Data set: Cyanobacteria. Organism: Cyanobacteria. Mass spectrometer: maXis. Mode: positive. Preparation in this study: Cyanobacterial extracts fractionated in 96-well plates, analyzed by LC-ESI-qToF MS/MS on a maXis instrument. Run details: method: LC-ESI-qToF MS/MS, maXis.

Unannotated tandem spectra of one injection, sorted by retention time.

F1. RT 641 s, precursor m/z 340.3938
182.968 6
200.203 9
221.122 7
226.957 6
264.030 6
272.039 6
296.163 8
297.133 6
335.004 6
338.347 11
340.393 100

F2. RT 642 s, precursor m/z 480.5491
53.924 2
137.016 2
144.075 2
145.157 2
146.120 2
166.087 2
218.922 2
233.173 2
245.148 2
256.259 2
256.297 2
257.081 2
311.130 2
342.808 2
344.224 2
345.903 2
373.709 2
399.172 2
399.303 2
413.267 2
414.279 2
415.277 2
423.697 2
441.296 12
442.301 3
477.303 2
478.300 3
480.548 100

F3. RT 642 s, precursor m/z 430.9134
139.861 9
142.935 9
149.133 10
158.963 23
160.995 9
171.132 11
172.164 9
226.951 100
232.833 8
275.777 9
292.959 12
294.945 10
300.149 9
311.292 20
311.355 8
312.298 15
313.208 9
317.133 10
320.878 10
371.168 8
387.453 13
415.235 12
428.303 10
428.329 13
428.735 11
429.256 16
429.313 25
429.383 8

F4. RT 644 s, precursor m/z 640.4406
170.092 7
215.128 6
226.100 6
226.947 11
228.101 8
231.202 8
243.937 9
255.237 9
265.971 6
284.266 6
311.927 7
386.881 7
387.199 6
393.076 9
420.892 7
441.290 8
495.571 6
558.840 7
569.313 12
574.312 8
581.234 7
632.497 8
637.095 7
637.329 9
637.400 9
638.261 6
638.413 13
640.438 100

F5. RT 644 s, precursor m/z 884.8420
174.941 6
192.130 6
226.953 7
242.283 6
242.922 9
301.219 7
310.905 6
371.140 7
372.894 6
430.923 9
443.338 7
471.250 7
492.652 10
493.343 7
494.564 100
495.569 40
496.567 16
498.906 7
523.607 7
533.071 6
540.890 8
611.187 7
641.070 6
649.122 7
682.360 6
778.149 7
881.601 13
882.607 7

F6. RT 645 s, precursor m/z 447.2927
106.956 4
107.973 4
159.084 5
174.938 8
175.959 5
226.952 11
242.930 5
243.945 4
244.840 4
256.141 3
275.168 4
295.225 4
300.211 4
310.898 3
311.296 7
312.117 4
320.962 3
389.254 5
390.224 3
391.247 4
407.184 4
443.330 4
444.366 4
444.457 4
445.184 5
445.275 11
445.483 3
447.291 100

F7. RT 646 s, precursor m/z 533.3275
174.975 21
226.959 22
228.101 21
252.883 25
284.294 36
305.239 19
318.784 20
354.975 20
387.207 23
389.214 19
403.234 19
412.292 20
423.866 21
429.286 21
430.275 22
438.503 31
453.785 39
463.270 19
465.337 19
487.326 49
488.338 24
513.341 19
529.812 21
530.372 25
530.408 47
531.381 63
531.698 21
533.329 100

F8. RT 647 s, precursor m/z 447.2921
107.968 2
133.984 2
158.963 4
174.941 2
226.953 9
242.926 3
243.931 5
262.880 2
309.917 2
310.912 2
311.125 3
365.365 3
379.109 4
386.260 2
387.238 3
393.214 2
399.250 4
415.187 3
444.192 2
444.312 3
444.340 2
444.458 6
444.806 2
445.238 8
445.281 11
445.342 5
445.461 7
447.294 100

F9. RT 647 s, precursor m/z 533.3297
109.104 13
156.995 13
158.973 15
214.213 11
226.947 25
275.110 12
284.299 31
284.328 27
287.139 13
289.800 16
329.247 11
346.407 12
363.792 13
371.247 13
373.225 12
380.159 14
419.256 12
472.098 14
486.893 12
487.326 18
488.321 16
530.416 19
531.273 14
531.324 24
531.380 56
531.433 11
531.559 19
533.330 100

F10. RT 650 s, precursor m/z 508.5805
127.036 3
155.068 3
158.963 3
186.088 3
242.286 3
254.293 3
256.295 4
271.312 4
306.901 3
343.151 4
357.138 3
371.161 10
377.226 3
384.333 3
389.847 3
392.220 3
438.236 3
439.151 3
440.146 3
441.289 11
443.129 3
445.511 3
463.252 3
477.896 3
505.333 38
506.335 18
506.561 13
508.581 100

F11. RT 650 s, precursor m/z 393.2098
111.039 6
149.023 14
158.967 16
167.046 9
184.884 8
226.955 6
233.073 6
301.160 6
329.239 7
352.811 7
379.313 7
390.181 7
390.257 10
390.369 7
391.259 15
391.345 6
393.209 100

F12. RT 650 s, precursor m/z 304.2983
175.112 26
212.236 19
213.270 24
241.225 21
249.194 22
262.938 23
301.125 21
302.277 28
304.299 100

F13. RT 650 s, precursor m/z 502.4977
115.072 17
123.118 17
158.968 17
172.029 17
175.012 19
184.890 29
191.029 19
215.123 19
227.957 16
320.860 28
321.858 18
326.905 19
329.201 17
352.811 18
362.923 18
367.195 17
369.168 17
372.249 19
388.860 31
437.205 21
437.242 17
441.086 18
452.135 17
475.289 18
485.374 17
499.350 19
500.515 40
502.494 100

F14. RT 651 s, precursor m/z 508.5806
215.088 3
226.945 3
240.271 3
252.878 3
256.297 3
265.277 3
295.191 3
306.893 5
371.166 8
372.159 3
413.190 3
413.253 4
414.254 3
427.224 3
438.233 3
439.143 9
441.024 4
441.294 5
461.511 3
474.752 4
477.440 3
505.221 3
505.282 3
505.333 39
506.190 4
506.336 20
506.520 9
508.582 100

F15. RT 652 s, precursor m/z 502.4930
117.103 30
158.963 30
165.012 32
169.084 30
226.954 49
232.897 35
252.873 63
273.163 28
288.926 28
309.171 28
320.867 73
331.198 32
337.109 35
348.250 32
368.882 30
370.876 30
371.241 32
386.855 29
417.128 29
420.145 30
434.213 30
439.133 36
488.876 44
497.352 34
499.583 28
500.290 29
500.519 39
502.497 100

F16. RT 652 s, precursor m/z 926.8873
158.957 9
184.095 6
216.925 7
226.951 30
227.957 6
243.943 6
301.178 6
378.062 7
424.768 7
453.801 7
455.269 7
465.217 6
494.566 100
495.571 45
508.584 9
523.609 7
580.377 6
593.157 6
609.393 7
617.566 6
713.464 7
793.486 6
860.544 7
922.021 14
923.011 58
923.617 6
924.014 7
925.022 7

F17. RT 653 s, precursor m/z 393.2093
149.025 3
158.968 8
167.032 4
168.035 5
226.952 4
255.243 5
309.104 4
313.181 5
324.197 5
335.177 5
390.255 5
390.346 4
391.163 9
391.199 6
391.290 4
391.401 5
393.208 100

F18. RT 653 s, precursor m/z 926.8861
158.965 6
226.950 10
301.067 2
325.065 3
351.369 2
399.216 3
439.517 2
455.095 3
457.241 3
482.568 3
493.233 3
494.565 100
495.566 35
496.571 8
506.580 3
508.580 10
522.593 6
573.302 2
606.390 2
629.268 2
678.984 3
808.990 2
866.160 3
922.008 17
922.124 3
923.018 22
924.024 12
924.081 3

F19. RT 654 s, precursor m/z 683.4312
161.065 8
202.221 8
226.955 16
235.095 9
249.158 8
265.131 10
301.216 9
311.292 10
325.280 10
343.129 10
346.796 8
371.171 8
411.202 8
418.401 8
487.358 9
491.131 10
494.571 15
521.422 8
527.516 11
530.258 9
555.852 8
613.341 17
614.350 10
679.449 10
680.408 8
680.481 14
681.481 10
683.430 100

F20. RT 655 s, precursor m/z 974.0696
158.960 5
226.951 27
227.954 5
229.896 6
294.933 7
339.177 5
364.936 5
387.234 5
388.826 5
438.498 12
442.302 7
480.519 5
486.317 5
492.879 5
494.263 5
494.563 100
495.567 31
496.574 13
497.569 6
498.889 5
499.872 5
592.817 5
625.271 5
770.856 5
771.219 5
803.073 6
827.474 5
906.813 5

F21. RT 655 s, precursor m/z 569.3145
117.090 9
129.985 9
134.120 9
158.966 17
226.951 56
240.268 11
277.101 10
294.940 13
315.149 12
357.147 11
362.928 35
421.235 10
428.290 12
430.753 10
430.920 16
436.971 10
443.343 10
471.311 11
495.817 10
534.841 12
553.130 10
554.450 10
566.233 10
566.786 11
567.308 21
567.391 18
567.606 12
569.315 100

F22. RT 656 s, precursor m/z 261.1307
119.082 4
123.939 4
191.023 4
259.080 4
259.117 14
259.286 6
261.131 100

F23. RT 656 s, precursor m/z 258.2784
116.968 7
129.991 10
189.086 17
215.894 8
223.172 11
240.266 7
256.268 6
256.299 31
258.281 100

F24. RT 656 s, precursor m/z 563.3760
132.081 7
133.018 9
158.964 23
164.923 6
204.096 7
226.955 23
229.100 7
268.305 11
294.939 13
362.926 14
372.164 7
419.228 6
430.919 17
430.963 6
437.300 6
459.295 9
461.246 7
497.287 6
527.383 8
559.881 7
560.378 12
560.561 11
560.619 6
561.326 14
561.365 23
561.398 25
561.559 6
563.376 100

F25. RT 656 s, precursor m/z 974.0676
155.038 4
226.949 21
362.928 6
383.234 4
427.874 4
430.911 6
437.200 4
438.507 10
439.503 6
440.524 4
441.298 4
442.314 4
452.771 4
482.323 4
494.566 100
495.001 4
495.568 38
496.566 10
498.573 4
535.380 4
543.389 4
666.118 4
702.864 4
717.387 4
838.835 5
928.277 4
971.591 4
971.654 5

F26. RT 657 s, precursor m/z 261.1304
147.101 4
175.118 4
217.837 5
232.211 3
258.278 7
259.085 4
259.118 4
259.287 5
261.131 100

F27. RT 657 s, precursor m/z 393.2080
49.917 5
142.936 5
143.093 6
149.025 10
149.043 6
150.124 5
158.963 9
167.038 5
175.948 4
184.887 6
226.949 9
253.108 6
260.925 5
263.171 5
293.208 5
311.134 4
325.148 5
325.295 5
349.153 5
349.183 4
354.195 6
357.108 4
390.258 9
390.366 3
391.180 5
391.251 9
391.280 4
393.211 100

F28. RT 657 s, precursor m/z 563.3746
158.970 9
200.953 9
211.093 7
226.953 19
249.203 10
268.298 7
291.870 8
294.943 7
341.273 7
345.178 8
355.253 7
357.147 8
362.924 12
369.796 7
425.872 10
428.970 7
429.269 7
430.904 11
448.040 8
481.266 8
498.929 8
522.122 8
525.333 8
532.864 8
561.317 16
561.394 29
561.469 11
563.377 100

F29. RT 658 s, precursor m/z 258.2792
177.966 9
217.878 9
230.866 8
239.148 9
240.098 10
240.200 10
241.145 10
256.271 19
256.299 47
258.278 100

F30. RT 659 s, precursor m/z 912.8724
226.950 5
232.093 4
232.739 4
239.202 4
291.901 4
339.152 7
372.906 4
403.014 4
436.759 4
438.499 8
480.546 4
494.564 100
494.905 4
495.454 4
495.569 37
495.689 5
496.569 8
500.865 4
522.594 21
523.607 14
555.304 5
566.883 4
570.437 4
575.114 3
576.432 4
712.040 3
909.645 8
910.660 4
